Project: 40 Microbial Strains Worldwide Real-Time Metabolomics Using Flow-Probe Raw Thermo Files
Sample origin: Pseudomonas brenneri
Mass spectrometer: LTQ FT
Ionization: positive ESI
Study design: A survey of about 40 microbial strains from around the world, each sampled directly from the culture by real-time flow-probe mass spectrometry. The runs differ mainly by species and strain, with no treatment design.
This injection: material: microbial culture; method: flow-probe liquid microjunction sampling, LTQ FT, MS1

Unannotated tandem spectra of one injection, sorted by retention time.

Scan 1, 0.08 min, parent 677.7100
mass: [359.307,377.292,378.264,395.267,396.283,659.351,660.371]
i: [11,100,20,38,8,74,22]

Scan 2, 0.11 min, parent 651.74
mass: [333.244,351.238,352.241,359.359,369.256,370.256,377.242,378.246,395.278,632.151,633.287,634.254]
i: [10,92,18,4,33,7,38,10,13,5,100,34]

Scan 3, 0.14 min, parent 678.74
mass: [359.305,360.290,377.292,378.271,379.280,395.269,396.265,659.339,660.326,661.363]
i: [9,3,90,26,4,31,8,100,30,5]

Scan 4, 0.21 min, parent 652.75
mass: [333.231,351.269,352.250,369.264,370.224,377.265,378.277,395.275,633.345,634.367,635.381]
i: [5,61,16,21,6,24,6,8,100,28,4]

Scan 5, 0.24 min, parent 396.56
mass: [114.880,332.223,334.291,377.270,378.257,379.235]
i: [4,6,15,100,29,6]

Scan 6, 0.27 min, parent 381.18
mass: [219.038,321.065,334.286,335.246,338.158,352.090,353.159,357.927,358.816,361.859,362.883,363.989,365.103,366.237,369.821,371.126,372.049,372.936]
i: [42,26,42,21,18,48,16,20,28,57,100,50,20,32,19,69,60,63]

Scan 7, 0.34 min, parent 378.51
mass: [114.856,115.843,245.126,263.172,280.182,306.241,332.274,333.259,335.276,336.268,347.065,347.819,350.278,351.211,359.239,360.246,361.233,368.989]
i: [66,15,8,17,7,7,42,12,21,6,13,15,17,5,100,38,11,8]

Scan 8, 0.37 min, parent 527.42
mass: [347.073,348.053,365.081,366.093,406.977,466.118,467.054,468.083,481.245,496.083,496.978,497.981,506.053,508.054,509.154,510.203,517.746,518.599]
i: [100,13,81,11,15,28,96,16,9,12,12,7,6,10,39,10,8,8]

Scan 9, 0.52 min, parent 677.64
mass: [359.264,377.235,378.240,395.256,396.242,515.139,596.151,659.305,660.303]
i: [11,100,20,36,7,3,5,76,25]

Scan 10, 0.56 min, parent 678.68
mass: [359.276,377.268,378.216,379.239,395.223,396.202,596.187,659.340,660.391,661.415]
i: [8,89,26,4,32,10,3,100,31,6]

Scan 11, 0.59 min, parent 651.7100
mass: [333.270,351.235,352.267,359.406,369.254,370.248,377.295,378.263,395.286,632.396,633.389,634.389]
i: [10,90,16,3,31,5,34,7,13,7,100,24]

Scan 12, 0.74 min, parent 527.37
mass: [347.075,348.062,365.077,366.066,407.015,445.140,446.090,466.131,467.061,468.171,481.143,496.104,497.036,508.098,509.146,510.173,517.057,518.050]
i: [100,13,82,11,11,5,5,20,87,14,5,9,11,9,36,11,7,8]

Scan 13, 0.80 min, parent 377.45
mass: [114.868,115.848,245.200,263.146,280.285,306.299,332.266,335.252,336.310,347.048,347.877,350.273,358.076,359.219,360.197,367.116,367.812,369.289]
i: [50,10,6,11,6,4,33,17,5,21,10,13,5,100,27,4,6,5]

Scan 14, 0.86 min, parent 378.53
mass: [114.887,115.863,245.117,263.132,280.234,306.261,332.292,333.246,335.290,336.303,347.106,348.213,350.267,351.188,359.270,360.284,361.148,368.256]
i: [60,10,6,17,6,7,38,13,22,7,16,11,17,8,100,34,15,10]

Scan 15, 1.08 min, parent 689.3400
mass: [347.095,365.083,509.156,510.136,527.163,528.161,547.355,628.150,629.177,630.170,643.122,657.883,658.707,659.430,669.628,670.351,671.273,672.343]
i: [22,23,80,16,89,17,7,12,100,20,6,9,5,7,7,6,27,9]

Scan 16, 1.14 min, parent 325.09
mass: [126.918,144.813,162.823,265.024,270.896,288.818,294.922,295.988,297.033,302.911,303.891,306.056,307.001,308.141,312.797,314.911,316.048,316.691]
i: [23,79,100,17,76,70,16,18,16,15,20,39,72,24,16,28,27,21]

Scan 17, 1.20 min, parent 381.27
mass: [218.945,220.009,321.002,322.071,334.293,335.165,336.914,338.227,339.070,350.186,351.030,352.090,362.177,363.044,364.119,371.083,371.997,372.734]
i: [100,10,36,10,11,9,20,9,9,15,21,21,44,62,30,19,29,16]

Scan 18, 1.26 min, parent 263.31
mass: [120.969,149.066,181.901,183.064,190.849,204.870,219.046,227.010,233.001,233.935,234.988,239.027,245.028,246.024,247.161,248.059,253.985,254.781]
i: [8,10,100,10,22,8,9,9,9,9,11,9,83,19,8,9,90,29]

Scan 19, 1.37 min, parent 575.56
mass: [219.181,237.113,247.232,265.140,293.248,321.286,501.420,502.530,515.095,529.711,530.340,545.318,556.036,556.955,558.043,565.305,565.975,567.182]
i: [18,88,22,100,13,37,40,11,18,8,10,25,15,53,33,18,12,8]

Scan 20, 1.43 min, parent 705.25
mass: [509.214,543.146,563.432,564.416,645.045,657.814,658.870,659.574,660.119,673.573,674.314,674.926,682.887,683.973,685.531,686.283,687.287,688.364]
i: [23,50,88,38,54,18,31,18,18,31,18,21,17,21,50,46,100,33]

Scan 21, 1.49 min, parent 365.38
mass: [184.866,202.921,204.027,283.132,283.976,304.011,304.994,305.986,312.891,322.094,334.051,334.938,336.018,346.076,347.038,348.158,355.069,356.268]
i: [16,92,7,10,6,9,100,11,7,6,15,16,6,8,98,18,9,13]

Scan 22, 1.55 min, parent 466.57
mass: [305.049,342.021,355.215,385.099,386.014,386.668,405.313,406.999,421.089,421.727,436.111,437.009,447.200,448.078,449.033,456.506,457.187,457.998]
i: [16,12,13,26,100,44,13,34,29,18,58,33,30,40,51,22,32,19]

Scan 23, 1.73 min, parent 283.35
mass: [92.964,94.868,96.954,106.940,108.968,120.947,135.064,149.045,238.117,239.022,253.882,264.100,264.963,265.999,266.959,267.985,269.128,273.998]
i: [7,16,11,7,11,10,12,7,7,6,7,9,100,34,61,24,7,8]

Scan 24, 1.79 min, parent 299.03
mass: [226.996,239.031,243.178,254.125,256.997,263.080,268.075,268.845,269.999,271.143,272.048,277.003,280.085,280.994,282.136,288.976,290.061,290.686]
i: [10,9,8,11,9,9,8,8,10,23,8,9,47,100,27,15,13,9]

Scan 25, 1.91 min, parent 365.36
mass: [184.969,202.943,204.015,275.094,283.070,283.968,304.050,304.971,306.080,312.832,319.132,334.034,335.132,346.094,347.020,348.015,355.029,355.861]
i: [15,88,6,6,9,7,8,100,12,8,6,10,12,9,90,19,7,10]

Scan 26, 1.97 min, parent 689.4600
mass: [347.063,365.092,509.169,510.148,527.139,528.162,547.474,628.261,629.172,630.193,643.123,657.963,658.954,659.996,669.495,670.249,671.251,672.389]
i: [24,25,87,17,92,20,6,13,100,21,6,8,7,7,6,10,29,9]

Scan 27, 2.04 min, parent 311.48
mass: [94.949,96.853,106.956,108.875,110.925,120.965,123.004,135.018,149.059,163.114,177.071,219.219,237.217,247.196,265.232,282.076,293.012,294.112]
i: [42,46,33,33,35,63,28,75,49,31,30,25,31,28,31,30,100,63]

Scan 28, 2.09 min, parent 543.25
mass: [278.996,347.064,363.047,381.085,407.037,482.082,483.181,484.174,498.117,512.042,512.948,513.975,524.041,525.078,526.205,532.716,534.028,534.885]
i: [16,39,22,61,32,22,72,18,24,21,31,18,66,100,43,17,16,16]

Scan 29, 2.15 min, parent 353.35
mass: [115.876,254.215,263.019,271.997,273.151,279.181,280.211,280.835,306.276,308.230,310.229,323.006,323.934,334.191,335.066,336.149,344.068,344.721]
i: [8,5,34,100,3,4,4,5,9,5,7,12,6,17,22,11,22,6]

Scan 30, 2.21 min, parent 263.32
mass: [149.073,163.106,181.916,183.081,204.920,217.061,218.978,224.073,227.025,232.983,233.936,235.048,244.069,245.014,246.110,248.010,253.959,254.835]
i: [9,6,100,11,11,7,7,8,11,7,13,12,7,82,20,8,94,46]

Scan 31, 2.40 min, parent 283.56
mass: [92.941,96.941,106.990,108.998,120.973,135.058,149.052,163.049,252.970,253.947,263.060,264.946,266.021,266.958,267.952,268.906,273.970,274.868]
i: [7,11,7,10,11,10,9,7,8,7,13,100,30,70,20,9,16,8]

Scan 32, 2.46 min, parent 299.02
mass: [227.079,239.018,243.046,254.114,255.096,256.168,256.990,268.077,269.053,270.071,271.105,280.026,280.976,282.088,285.834,286.736,288.955,289.854]
i: [7,6,8,4,5,5,7,7,5,8,12,26,100,15,5,7,8,13]

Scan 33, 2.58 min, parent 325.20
mass: [126.915,144.837,162.807,252.959,270.892,280.101,281.213,282.242,288.775,294.927,296.065,297.232,306.077,307.025,308.109,315.106,315.928,317.019]
i: [17,68,100,9,73,9,12,13,68,8,9,13,26,55,20,12,14,11]

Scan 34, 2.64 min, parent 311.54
mass: [94.865,106.950,109.000,110.952,120.983,134.914,149.072,163.085,177.065,237.193,247.198,253.057,265.221,266.951,282.061,293.004,294.030,301.818]
i: [47,32,37,35,66,68,49,31,32,41,28,25,25,31,30,100,58,32]

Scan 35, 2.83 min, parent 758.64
mass: [425.135,434.142,506.135,515.242,587.245,596.240,596.857,617.310,668.197,668.795,677.204,677.938,698.228,713.109,728.212,739.135,739.759,740.468]
i: [18,17,26,34,40,67,13,30,37,16,100,68,15,14,19,17,13,23]

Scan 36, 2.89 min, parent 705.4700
mass: [509.252,543.132,544.160,563.464,564.429,644.062,645.063,645.971,658.928,660.052,661.135,673.712,675.043,676.070,685.886,686.386,687.131,688.172]
i: [35,98,21,93,39,28,71,43,39,48,30,20,43,21,44,42,100,74]

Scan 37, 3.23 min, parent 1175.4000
mass: [509.217,671.181,689.160,833.241,834.338,851.237,852.360,893.245,995.307,996.353,1013.325,1014.331,1055.268,1056.350,1115.256,1116.273,1156.047,1157.231]
i: [8,18,24,28,8,48,14,15,34,13,59,23,37,14,100,43,8,17]

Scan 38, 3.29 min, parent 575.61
mass: [219.194,237.202,247.230,265.131,293.221,321.350,501.448,514.954,530.406,531.333,544.570,545.377,546.152,556.272,556.822,557.417,558.278,565.649]
i: [15,66,27,100,13,39,46,25,14,11,20,17,12,28,28,56,42,14]

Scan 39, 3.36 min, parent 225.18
mass: [183.023,196.034,197.031,205.972,206.927,207.967,208.905,209.893,210.872,215.921]
i: [3,3,6,5,25,10,100,5,39,3]

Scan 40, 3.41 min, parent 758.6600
mass: [425.115,506.173,515.264,587.228,596.166,596.825,617.184,668.249,669.052,677.219,677.781,678.310,698.042,728.084,739.431,740.142,740.733,741.472]
i: [19,26,21,29,47,17,16,42,16,100,41,15,16,22,22,16,19,13]

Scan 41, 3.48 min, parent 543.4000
mass: [278.969,338.999,347.149,363.016,380.988,382.044,407.065,483.042,483.712,484.253,498.220,512.107,513.071,513.981,524.052,525.108,526.140,534.554]
i: [22,17,48,32,92,15,26,70,19,23,29,24,26,19,65,100,47,20]

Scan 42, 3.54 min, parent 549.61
mass: [219.194,237.133,239.121,293.243,298.288,313.313,386.974,429.017,467.209,468.089,475.415,489.215,504.225,519.335,530.168,531.135,532.104,539.168]
i: [9,51,19,10,100,9,11,26,8,8,9,14,9,11,19,32,33,8]

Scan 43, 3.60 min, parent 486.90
mass: [397.064,405.120,406.041,415.171,426.058,427.158,441.133,442.092,443.415,455.977,457.124,468.031,469.063,470.183,475.949,476.954,477.679,478.373]
i: [17,18,25,10,15,28,27,11,13,36,40,62,100,27,11,31,18,15]

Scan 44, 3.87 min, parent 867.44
mass: [543.139,585.262,671.271,705.092,706.159,805.951,807.149,808.203,821.094,822.552,823.427,836.922,837.828,844.473,848.036,848.630,849.328,850.315]
i: [22,15,25,70,17,23,100,29,19,25,14,26,16,16,61,40,73,29]

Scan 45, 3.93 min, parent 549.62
mass: [219.155,237.213,238.127,239.116,293.256,298.310,313.268,387.087,429.061,488.144,488.723,489.258,503.958,518.250,520.304,530.198,531.120,532.123]
i: [9,45,7,16,9,100,9,9,23,6,8,11,6,12,7,19,36,33]

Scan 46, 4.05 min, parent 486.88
mass: [404.896,405.987,425.736,427.109,441.005,441.845,442.757,455.547,456.394,457.282,458.721,468.050,469.043,470.097,476.733,477.302,477.835,478.502]
i: [38,21,16,26,24,19,16,25,40,18,20,76,100,35,24,20,20,15]

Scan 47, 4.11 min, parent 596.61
mass: [344.101,353.053,425.130,434.136,434.776,506.164,506.932,515.177,515.765,516.366,550.968,565.498,566.205,566.939,577.356,578.264,579.263,587.312]
i: [26,31,40,84,20,42,18,100,27,17,14,10,25,13,36,30,26,26]

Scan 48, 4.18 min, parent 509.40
mass: [227.035,245.002,305.018,328.986,346.027,347.029,348.145,389.063,407.112,427.134,428.107,449.128,463.138,479.049,490.210,491.165,492.131,499.162]
i: [8,7,12,13,11,100,15,12,9,16,11,15,9,11,20,44,20,8]

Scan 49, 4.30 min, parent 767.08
mass: [434.148,510.205,515.144,545.121,605.150,676.964,686.164,706.100,707.096,720.954,722.452,723.420,736.369,737.291,743.977,747.939,748.684,749.325]
i: [42,30,64,25,35,29,50,84,98,62,33,64,23,38,22,100,75,96]

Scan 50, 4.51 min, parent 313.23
mass: [94.915,96.939,108.994,110.961,122.976,136.010,239.058,252.981,257.191,258.202,267.045,267.972,282.899,285.102,290.840,294.077,295.009,296.137]
i: [29,15,24,16,20,16,36,24,40,15,15,16,18,19,15,46,100,65]

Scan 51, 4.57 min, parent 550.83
mass: [237.118,239.136,293.229,298.319,299.284,313.257,430.128,490.175,491.108,495.240,504.972,513.912,520.339,521.151,531.689,532.412,533.208,541.096]
i: [34,16,8,100,18,9,9,7,14,25,9,7,10,8,35,21,31,12]

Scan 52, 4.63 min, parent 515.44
mass: [272.070,344.082,353.116,353.882,425.230,426.203,434.139,434.919,455.271,472.357,485.294,486.184,487.191,496.151,497.090,498.190,505.326,506.232]
i: [6,16,64,10,53,7,100,26,6,5,25,6,7,13,24,14,5,19]

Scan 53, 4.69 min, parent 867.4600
mass: [543.121,585.396,671.287,705.106,706.247,806.003,807.132,808.222,820.179,821.080,822.462,830.902,836.356,837.221,848.013,849.055,849.882,850.562]
i: [31,21,16,64,12,23,95,32,17,38,38,23,23,20,79,100,19,25]

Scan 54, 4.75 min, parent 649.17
mass: [349.355,486.055,529.122,559.082,587.531,588.128,589.060,601.998,603.089,603.954,606.065,618.012,619.578,629.822,630.481,631.304,632.423,638.923]
i: [11,10,17,11,10,13,26,17,24,16,9,13,12,60,32,100,28,13]

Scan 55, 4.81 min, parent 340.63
mass: [120.977,247.274,265.286,280.100,280.989,285.188,295.909,297.081,298.898,312.087,312.949,321.935,322.906,324.040,324.947,325.994,331.248,332.114]
i: [4,7,9,5,12,5,4,7,7,5,5,26,33,9,100,14,9,5]

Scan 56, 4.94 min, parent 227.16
mass: [124.955,128.957,142.972,168.878,169.889,170.891,171.961,184.962,186.856,198.100,199.065,200.052,207.981,208.902,209.936,210.900,212.960,218.008]
i: [8,7,10,43,6,36,5,9,5,5,12,5,11,100,29,51,14,6]

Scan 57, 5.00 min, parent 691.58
mass: [365.102,366.087,377.356,395.341,509.213,510.238,511.167,527.229,528.176,529.167,549.421,550.502,630.203,631.274,645.177,672.184,673.323,674.413]
i: [14,13,43,16,23,64,20,24,70,23,62,18,100,28,14,44,64,29]

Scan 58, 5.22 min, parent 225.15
mass: [181.027,183.012,196.021,197.032,205.987,206.928,208.044,208.925,209.897,210.808,212.944]
i: [3,4,4,7,5,28,11,100,4,42,4]

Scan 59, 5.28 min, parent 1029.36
mass: [705.254,833.260,849.218,867.261,868.260,909.144,968.155,969.210,970.308,982.830,984.474,989.822,998.788,1005.970,1010.171,1010.845,1011.358,1012.180]
i: [22,9,14,57,12,11,16,100,29,13,12,6,7,8,51,27,22,10]

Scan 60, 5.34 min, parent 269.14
mass: [184.942,211.001,213.102,225.084,226.128,227.033,239.001,239.984,240.905,250.000,250.921,251.912,252.880,253.854,254.830,255.857,256.802,259.208]
i: [3,8,5,3,5,4,4,4,7,17,40,31,100,33,21,9,3,4]

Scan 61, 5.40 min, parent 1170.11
mass: [1108.179,1108.816,1109.557,1121.545,1122.950,1124.359,1133.080,1133.872,1138.382,1139.132,1140.588,1142.266,1146.427,1147.915,1149.229,1150.573,1151.416,1152.375]
i: [22,42,23,9,25,37,38,15,34,29,8,9,22,13,9,100,71,45]

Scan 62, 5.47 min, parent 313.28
mass: [94.959,108.992,123.000,136.025,239.145,253.078,257.214,269.076,270.041,282.059,282.950,284.000,292.852,294.126,294.998,296.159,303.776,304.762]
i: [15,21,13,10,21,20,42,13,11,18,22,11,10,32,100,49,15,17]

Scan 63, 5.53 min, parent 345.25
mass: [254.081,255.046,263.019,263.846,264.767,272.242,284.996,299.977,301.072,314.946,317.139,326.095,326.980,328.039,329.107,335.109,336.007,336.942]
i: [5,6,100,54,4,4,15,4,3,8,4,14,91,17,5,17,15,4]

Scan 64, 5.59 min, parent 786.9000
mass: [505.400,531.412,705.191,726.164,727.038,739.689,740.449,741.100,741.702,742.363,750.346,755.652,757.279,764.002,767.512,768.314,768.990,769.556]
i: [15,14,20,74,79,32,20,27,15,26,28,24,19,17,59,100,51,38]

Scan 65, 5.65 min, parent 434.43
mass: [263.116,272.034,272.836,321.200,344.056,344.690,353.115,353.837,389.220,404.058,405.106,415.141,416.117,417.119,424.446,425.201,425.901]
i: [3,17,3,3,25,6,100,14,3,10,5,11,12,11,5,11,5]

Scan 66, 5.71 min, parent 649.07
mass: [487.052,529.285,567.166,568.131,587.890,588.945,602.091,602.992,603.837,617.597,618.167,619.053,619.909,621.359,629.679,630.474,631.353,632.423]
i: [15,19,17,16,39,39,14,29,14,15,22,29,14,13,58,51,100,16]

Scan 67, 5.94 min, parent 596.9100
mass: [344.120,353.118,425.165,434.112,434.685,506.198,506.764,507.429,515.120,515.911,536.078,551.049,566.186,567.003,577.547,578.238,579.097,587.039]
i: [18,35,28,81,19,46,14,12,100,43,10,11,25,19,17,28,42,19]

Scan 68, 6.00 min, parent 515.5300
mass: [272.117,344.115,353.064,353.679,425.115,425.779,426.311,434.135,434.861,455.011,470.127,484.293,485.220,487.230,496.216,497.210,498.255,506.142]
i: [6,17,56,11,41,7,5,100,27,8,6,5,20,5,20,38,17,22]

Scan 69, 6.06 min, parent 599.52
mass: [319.270,437.038,479.020,517.235,517.995,518.886,526.454,539.043,540.087,553.006,554.252,568.109,568.930,570.009,580.199,581.111,582.244,589.174]
i: [18,20,18,39,19,17,17,69,33,16,28,19,28,32,62,100,50,16]

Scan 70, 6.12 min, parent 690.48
mass: [347.056,365.037,377.372,509.137,510.134,511.202,527.127,528.129,529.213,549.400,569.188,629.181,630.203,631.217,645.127,671.171,672.272,673.290]
i: [24,28,7,95,20,5,97,21,6,22,5,100,27,7,5,28,11,11]

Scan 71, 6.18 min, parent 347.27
mass: [135.987,184.975,245.043,257.085,265.174,266.095,274.801,287.030,291.094,303.050,304.099,305.159,316.994,323.065,328.106,328.979,330.099,337.875]
i: [33,26,11,12,15,20,9,26,9,10,8,17,14,15,26,100,23,17]

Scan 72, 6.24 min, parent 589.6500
mass: [281.286,282.295,309.365,423.071,426.130,426.722,482.888,498.480,507.495,508.288,509.198,529.134,542.922,559.115,570.555,571.284,571.811,572.441]
i: [73,23,98,38,52,31,62,35,100,28,28,31,28,25,96,51,35,41]

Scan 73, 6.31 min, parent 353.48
mass: [115.907,254.143,262.989,272.048,273.195,279.195,280.210,280.947,293.079,306.295,308.248,309.376,323.042,334.023,334.926,335.987,344.182,345.298]
i: [4,4,26,100,5,6,5,4,5,4,5,6,9,5,31,15,23,5]

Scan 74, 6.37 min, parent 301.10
mass: [189.047,227.136,240.047,240.897,245.003,255.220,256.087,258.953,265.036,270.041,270.996,272.009,273.101,282.140,282.991,284.107,285.099,292.298]
i: [5,4,4,9,7,6,7,4,5,5,9,7,18,40,100,17,4,7]
